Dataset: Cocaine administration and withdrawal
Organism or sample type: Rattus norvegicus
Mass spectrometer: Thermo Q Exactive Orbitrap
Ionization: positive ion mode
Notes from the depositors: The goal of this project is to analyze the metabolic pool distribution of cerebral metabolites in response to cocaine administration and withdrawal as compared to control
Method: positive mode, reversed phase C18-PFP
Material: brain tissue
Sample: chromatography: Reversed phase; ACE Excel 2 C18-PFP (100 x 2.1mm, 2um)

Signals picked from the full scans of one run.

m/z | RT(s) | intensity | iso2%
856.2 | 115 | 2.8e4 | 17
352.1 | 115 | 1.0e5 | -
429.3 | 115 | 9.1e4 | 12
384.8 | 115 | 5.9e4 | -
293.4 | 116 | 2.9e4 | -
192.2 | 116 | 2.2e4 | -
504.0 | 116 | 4.2e4 | -
536.8 | 117 | 6.7e4 | -
223.2 | 117 | 5.1e4 | -
787.7 | 117 | 4.6e4 | 17
536.1 | 117 | 3.7e4 | -
449.2 | 117 | 2.9e4 | -
189.1 | 117 | 5.5e4 | -
219.2 | 117 | 4.1e4 | -
226.1 | 117 | 3.8e4 | -
542.2 | 117 | 2.3e4 | -
165.0 | 118 | 4.5e4 | -
681.9 | 118 | 3.1e4 | -
282.0 | 118 | 2.6e4 | -
246.1 | 118 | 2.5e4 | -
334.1 | 118 | 2.4e4 | -
234.0 | 118 | 3.6e4 | -
264.1 | 118 | 2.7e4 | -
249.2 | 119 | 8.7e4 | -
92.5 | 119 | 3.0e4 | -
260.1 | 119 | 2.8e4 | -
437.9 | 120 | 7.9e4 | -
492.2 | 120 | 6.1e4 | -
242.1 | 120 | 5.3e4 | -
319.1 | 120 | 3.9e4 | -
602.0 | 121 | 2.7e4 | -
382.1 | 121 | 6.7e4 | -
184.2 | 121 | 4.8e4 | -
478.6 | 121 | 3.6e4 | 12
536.8 | 121 | 3.2e4 | -
473.3 | 121 | 7.3e4 | -
876.8 | 121 | 4.7e4 | -
738.8 | 121 | 4.3e4 | -
203.2 | 121 | 4.1e4 | -
631.3 | 121 | 3.9e4 | -
731.8 | 121 | 3.5e4 | -
630.4 | 121 | 2.9e4 | -
414.0 | 121 | 2.9e4 | -
740.9 | 121 | 2.7e4 | -
474.0 | 121 | 2.6e4 | -
475.0 | 121 | 2.5e4 | -
767.9 | 122 | 1.0e5 | -
380.2 | 122 | 7.1e4 | -
456.6 | 122 | 3.0e4 | -
749.4 | 122 | 2.9e4 | -
178.2 | 122 | 2.5e4 | -
378.9 | 122 | 2.4e4 | -
736.6 | 122 | 2.4e4 | -
465.9 | 122 | 2.3e4 | -
698.8 | 122 | 8.1e4 | -
257.1 | 122 | 6.8e4 | -
385.2 | 122 | 3.7e4 | -
180.2 | 123 | 7.6e4 | -
201.0 | 123 | 4.0e4 | -
428.0 | 123 | 3.6e4 | -
546.0 | 123 | 3.2e4 | -
233.2 | 123 | 3.1e4 | -
341.3 | 123 | 2.3e4 | -
232.1 | 123 | 5.2e4 | -
213.0 | 123 | 4.3e4 | -
578.1 | 123 | 4.1e4 | 23
263.9 | 123 | 3.8e4 | -
231.1 | 123 | 3.0e4 | -
230.0 | 123 | 2.7e4 | -
212.1 | 124 | 1.0e5 | -
229.0 | 124 | 7.5e4 | -
665.9 | 124 | 4.0e4 | -
351.3 | 124 | 3.1e4 | -
551.0 | 124 | 8.3e4 | -
293.4 | 124 | 5.1e4 | -
429.1 | 124 | 4.3e4 | -
261.1 | 124 | 3.6e4 | -
438.7 | 124 | 3.7e4 | -
290.4 | 124 | 2.4e4 | -
445.1 | 124 | 2.3e4 | -
95.0 | 125 | 2.7e4 | -
591.2 | 125 | 2.3e4 | -
238.0 | 125 | 2.6e4 | -
555.2 | 126 | 6.2e4 | -
416.7 | 126 | 4.7e4 | -
152.2 | 126 | 4.4e4 | -
469.4 | 126 | 4.5e4 | -
374.2 | 127 | 3.9e4 | -
625.2 | 127 | 2.7e4 | -
553.1 | 127 | 2.5e4 | -
367.3 | 127 | 2.2e4 | -
374.8 | 127 | 8.5e4 | -
380.4 | 127 | 4.4e4 | -
357.1 | 127 | 3.6e4 | -
295.1 | 127 | 3.1e4 | -
519.9 | 127 | 2.7e4 | -
258.9 | 128 | 5.1e4 | -
393.2 | 128 | 3.1e4 | -
280.0 | 128 | 3.0e4 | -
634.3 | 128 | 2.3e4 | -
423.5 | 128 | 3.7e4 | -
218.1 | 128 | 3.4e4 | -
252.1 | 128 | 2.3e4 | -
360.1 | 128 | 2.3e4 | -
253.2 | 129 | 3.1e4 | -
499.1 | 129 | 4.3e4 | -
501.2 | 129 | 3.6e4 | -
435.9 | 130 | 9.3e4 | 13
193.2 | 130 | 4.7e4 | -
92.4 | 130 | 2.5e4 | -
270.0 | 130 | 2.3e4 | -
300.3 | 131 | 6.2e4 | -
301.3 | 131 | 5.9e4 | -
192.2 | 131 | 5.8e4 | -
404.9 | 131 | 4.6e4 | -
82.9 | 131 | 2.9e4 | -
819.0 | 132 | 5.5e4 | -
400.0 | 132 | 5.0e4 | -
264.8 | 132 | 5.0e4 | -
819.5 | 132 | 4.2e4 | -
918.8 | 132 | 3.2e4 | -
372.9 | 132 | 3.0e4 | -
824.2 | 132 | 2.7e4 | -
671.2 | 132 | 2.6e4 | -
318.1 | 132 | 2.4e4 | -
869.8 | 132 | 5.1e4 | 21
335.6 | 132 | 2.9e4 | -
117.2 | 132 | 7.8e4 | -
348.9 | 132 | 4.0e4 | -
289.1 | 132 | 3.2e4 | -
321.1 | 132 | 2.3e4 | -
471.8 | 133 | 8.5e4 | -
281.2 | 133 | 7.5e4 | -
707.1 | 133 | 6.6e4 | -
223.1 | 133 | 6.1e4 | -
134.1 | 133 | 3.8e4 | -
472.4 | 133 | 2.9e4 | -
350.7 | 133 | 2.8e4 | -
349.9 | 133 | 2.5e4 | -
239.1 | 133 | 4.2e4 | -
298.1 | 133 | 3.6e4 | -
164.1 | 133 | 5.9e4 | -
261.2 | 133 | 4.3e4 | -
147.1 | 133 | 4.2e4 | -
645.9 | 135 | 3.4e4 | -
494.9 | 135 | 6.0e4 | -
295.1 | 135 | 5.8e4 | -
442.1 | 135 | 3.5e4 | -
301.3 | 136 | 8.5e4 | -
368.1 | 136 | 4.4e4 | -
324.2 | 137 | 2.7e4 | -
459.6 | 137 | 7.1e4 | -
481.8 | 137 | 5.7e4 | -
612.3 | 137 | 4.7e4 | -
372.1 | 138 | 3.3e4 | -
389.4 | 138 | 2.5e4 | -
253.3 | 138 | 3.3e4 | -
389.1 | 138 | 2.5e4 | -
300.4 | 139 | 8.9e4 | -
222.1 | 139 | 3.9e4 | -
507.9 | 139 | 3.7e4 | -
225.1 | 140 | 3.3e4 | -
356.0 | 140 | 3.0e4 | -
306.2 | 140 | 5.4e4 | -
226.0 | 140 | 5.3e4 | -
243.0 | 140 | 2.4e4 | -
159.1 | 141 | 3.4e4 | -
176.1 | 141 | 3.4e4 | -
148.1 | 141 | 2.7e4 | -
175.1 | 141 | 2.2e4 | -
172.1 | 141 | 5.2e4 | -
173.1 | 141 | 3.8e4 | -
137.2 | 141 | 3.6e4 | -
592.9 | 141 | 2.8e4 | -
445.0 | 141 | 2.4e4 | -
295.1 | 142 | 4.9e4 | -
221.2 | 142 | 2.4e4 | -
213.9 | 142 | 2.4e4 | -
87.2 | 142 | 6.4e4 | -
441.0 | 142 | 3.5e4 | -
144.2 | 142 | 3.2e4 | -
231.1 | 142 | 2.8e4 | -
123.1 | 142 | 2.5e4 | -
303.2 | 142 | 2.2e4 | -
292.3 | 143 | 3.1e4 | -
345.3 | 143 | 2.3e4 | -
395.4 | 144 | 3.8e4 | -
344.9 | 144 | 3.2e4 | -
262.2 | 145 | 7.2e4 | -
395.6 | 145 | 3.9e4 | -
526.8 | 145 | 2.8e4 | -
263.2 | 145 | 2.4e4 | -
626.1 | 145 | 6.8e4 | 10
616.6 | 145 | 3.9e4 | -
413.0 | 145 | 7.8e4 | -
527.0 | 145 | 5.6e4 | -
283.2 | 146 | 5.0e4 | -
813.7 | 146 | 4.0e4 | -
339.9 | 146 | 2.6e4 | -
237.0 | 146 | 6.8e4 | -
813.1 | 146 | 6.6e4 | -
305.2 | 146 | 4.2e4 | -
253.9 | 146 | 4.0e4 | -
94.9 | 146 | 2.8e4 | -
261.2 | 147 | 7.2e4 | -
95.4 | 147 | 6.2e4 | -
314.1 | 147 | 3.9e4 | -
80.3 | 147 | 3.4e4 | -
595.9 | 147 | 8.6e4 | -
477.2 | 147 | 7.6e4 | -
794.5 | 147 | 7.4e4 | -
354.2 | 147 | 5.9e4 | 24
545.3 | 148 | 3.2e4 | -
284.4 | 148 | 2.4e4 | -
440.1 | 148 | 6.0e4 | -
218.1 | 148 | 4.4e4 | -
571.4 | 148 | 3.4e4 | -
220.0 | 148 | 3.1e4 | -
101.2 | 148 | 2.4e4 | -
652.8 | 149 | 4.9e4 | -
201.0 | 149 | 3.4e4 | -
307.2 | 149 | 3.2e4 | -
457.2 | 149 | 2.9e4 | -
487.1 | 149 | 2.8e4 | -
458.1 | 149 | 2.5e4 | -
330.1 | 150 | 2.4e4 | -
199.0 | 150 | 6.9e4 | -
213.9 | 150 | 4.5e4 | -
179.2 | 150 | 4.2e4 | -
486.2 | 150 | 3.5e4 | -
219.1 | 150 | 2.3e4 | -
300.0 | 151 | 6.9e4 | -
301.0 | 151 | 3.7e4 | -
398.3 | 151 | 3.0e4 | -
402.5 | 151 | 2.5e4 | -
279.1 | 151 | 2.3e4 | -
426.0 | 151 | 2.3e4 | -
446.8 | 151 | 7.5e4 | -
557.8 | 151 | 7.3e4 | -
249.2 | 151 | 7.1e4 | -
390.1 | 151 | 6.7e4 | -
598.1 | 151 | 5.5e4 | -
381.1 | 151 | 4.2e4 | -
414.1 | 151 | 3.5e4 | -
349.6 | 151 | 3.4e4 | -
436.4 | 151 | 3.3e4 | -
285.1 | 151 | 3.1e4 | -
272.0 | 151 | 2.9e4 | -
229.2 | 151 | 2.9e4 | -
536.8 | 151 | 2.6e4 | -
475.0 | 151 | 2.6e4 | -
382.1 | 151 | 2.2e4 | -
556.9 | 152 | 7.9e4 | -
363.2 | 152 | 7.7e4 | -
356.1 | 152 | 7.0e4 | -
440.1 | 152 | 6.9e4 | -
558.8 | 152 | 6.1e4 | -
552.7 | 152 | 5.6e4 | -
357.2 | 152 | 5.5e4 | -
431.4 | 152 | 5.4e4 | -
439.0 | 152 | 4.4e4 | -
445.8 | 152 | 4.3e4 | -
434.3 | 152 | 4.3e4 | -
454.4 | 152 | 4.1e4 | -
452.9 | 152 | 4.1e4 | -
648.7 | 152 | 3.8e4 | -
452.1 | 152 | 3.7e4 | -
443.6 | 152 | 3.6e4 | -
286.0 | 152 | 3.5e4 | -
435.4 | 152 | 3.4e4 | -
83.0 | 152 | 2.9e4 | -
348.5 | 152 | 2.8e4 | -
282.0 | 152 | 2.3e4 | -
533.4 | 152 | 2.2e4 | -
517.0 | 152 | 2.2e4 | -
151.2 | 152 | 7.5e4 | -
375.9 | 152 | 5.6e4 | -
442.3 | 152 | 5.3e4 | -
587.0 | 152 | 5.2e4 | -
536.1 | 152 | 4.9e4 | -
334.1 | 152 | 4.8e4 | -
451.3 | 152 | 4.4e4 | -
389.3 | 152 | 4.2e4 | -
456.7 | 152 | 4.1e4 | -
350.5 | 152 | 2.9e4 | -
729.1 | 152 | 2.8e4 | -
556.0 | 152 | 2.8e4 | -
436.8 | 152 | 2.7e4 | -
450.2 | 152 | 2.4e4 | -
577.0 | 153 | 9.5e4 | 27
167.2 | 153 | 7.3e4 | -
584.0 | 153 | 5.4e4 | -
585.8 | 153 | 5.2e4 | -
373.9 | 153 | 5.1e4 | -
571.9 | 153 | 4.8e4 | -
583.0 | 153 | 4.8e4 | -
564.8 | 153 | 4.5e4 | -
455.4 | 153 | 4.3e4 | -
444.9 | 153 | 4.1e4 | -
582.0 | 153 | 3.9e4 | -
585.0 | 153 | 3.6e4 | -
543.4 | 153 | 3.3e4 | -
546.3 | 153 | 3.1e4 | -
406.0 | 153 | 3.1e4 | -
564.1 | 153 | 2.6e4 | -
587.9 | 153 | 2.4e4 | -
542.2 | 153 | 2.3e4 | -
743.7 | 153 | 2.3e4 | -
589.9 | 153 | 9.9e4 | -
596.3 | 153 | 6.8e4 | -
110.2 | 153 | 6.1e4 | -
444.6 | 153 | 6.0e4 | -
351.2 | 153 | 5.8e4 | -
559.9 | 153 | 4.6e4 | -
588.8 | 153 | 4.5e4 | -
599.9 | 153 | 3.5e4 | -
366.9 | 153 | 3.4e4 | -
560.9 | 153 | 3.3e4 | -
230.2 | 153 | 2.3e4 | -
591.0 | 154 | 9.1e4 | -
384.9 | 154 | 8.1e4 | -
384.1 | 154 | 7.5e4 | -
622.9 | 154 | 6.6e4 | -
605.3 | 154 | 6.2e4 | -
444.0 | 154 | 5.4e4 | -
601.8 | 154 | 4.2e4 | -
245.0 | 154 | 3.9e4 | -
318.8 | 154 | 3.6e4 | -
599.0 | 154 | 3.6e4 | -
775.5 | 154 | 3.4e4 | -
423.1 | 154 | 3.3e4 | -
393.2 | 154 | 3.0e4 | -
602.5 | 154 | 2.8e4 | -
383.0 | 154 | 2.6e4 | -
637.1 | 154 | 2.6e4 | -
400.9 | 154 | 6.3e4 | -
302.0 | 154 | 6.2e4 | -
217.1 | 154 | 5.8e4 | -
611.2 | 154 | 4.2e4 | -
608.9 | 154 | 3.7e4 | -
216.2 | 154 | 3.7e4 | -
614.6 | 154 | 3.6e4 | -
413.2 | 154 | 3.4e4 | -
387.8 | 154 | 2.9e4 | -
616.8 | 154 | 2.9e4 | -
244.1 | 154 | 2.7e4 | -
422.1 | 154 | 2.3e4 | -
316.0 | 155 | 6.0e4 | 22
105.1 | 155 | 3.7e4 | -
95.3 | 155 | 6.2e4 | -
531.6 | 155 | 5.1e4 | -
481.0 | 155 | 3.4e4 | -
291.2 | 155 | 3.1e4 | -
218.1 | 155 | 3.0e4 | -
287.0 | 155 | 2.5e4 | -
610.5 | 155 | 2.3e4 | -
195.1 | 155 | 7.5e4 | -
158.2 | 155 | 4.6e4 | -
432.3 | 155 | 4.1e4 | -
710.9 | 156 | 7.2e4 | -
947.5 | 156 | 4.7e4 | -
174.2 | 156 | 2.8e4 | -
228.2 | 156 | 2.4e4 | -
311.2 | 156 | 7.7e4 | -
908.4 | 156 | 3.4e4 | -
234.1 | 156 | 3.3e4 | -
756.1 | 156 | 3.0e4 | -
124.2 | 156 | 2.3e4 | -
311.3 | 157 | 7.4e4 | -
180.2 | 157 | 7.1e4 | -
312.3 | 157 | 5.7e4 | -
453.8 | 157 | 4.6e4 | -
755.3 | 157 | 3.7e4 | -
313.3 | 157 | 3.6e4 | -
80.3 | 157 | 3.3e4 | -
129.2 | 157 | 2.9e4 | -
663.5 | 157 | 2.8e4 | -
288.2 | 157 | 2.5e4 | -
175.1 | 157 | 2.4e4 | -
194.1 | 157 | 3.4e4 | -
162.1 | 157 | 3.3e4 | -
161.1 | 157 | 3.2e4 | -
357.1 | 157 | 3.1e4 | -
400.1 | 157 | 2.5e4 | -
99.1 | 157 | 2.4e4 | -
333.1 | 157 | 4.2e4 | -
900.1 | 157 | 3.3e4 | -
911.2 | 157 | 2.9e4 | -
725.2 | 158 | 7.2e4 | -
580.5 | 158 | 6.9e4 | -
720.2 | 158 | 6.7e4 | -
524.0 | 158 | 4.6e4 | -
205.0 | 158 | 4.4e4 | -
600.4 | 158 | 4.1e4 | -
212.9 | 158 | 4.1e4 | -
349.2 | 158 | 3.9e4 | -
327.3 | 158 | 3.8e4 | -
173.1 | 158 | 3.6e4 | -
219.2 | 158 | 2.9e4 | -
569.6 | 158 | 5.9e4 | -
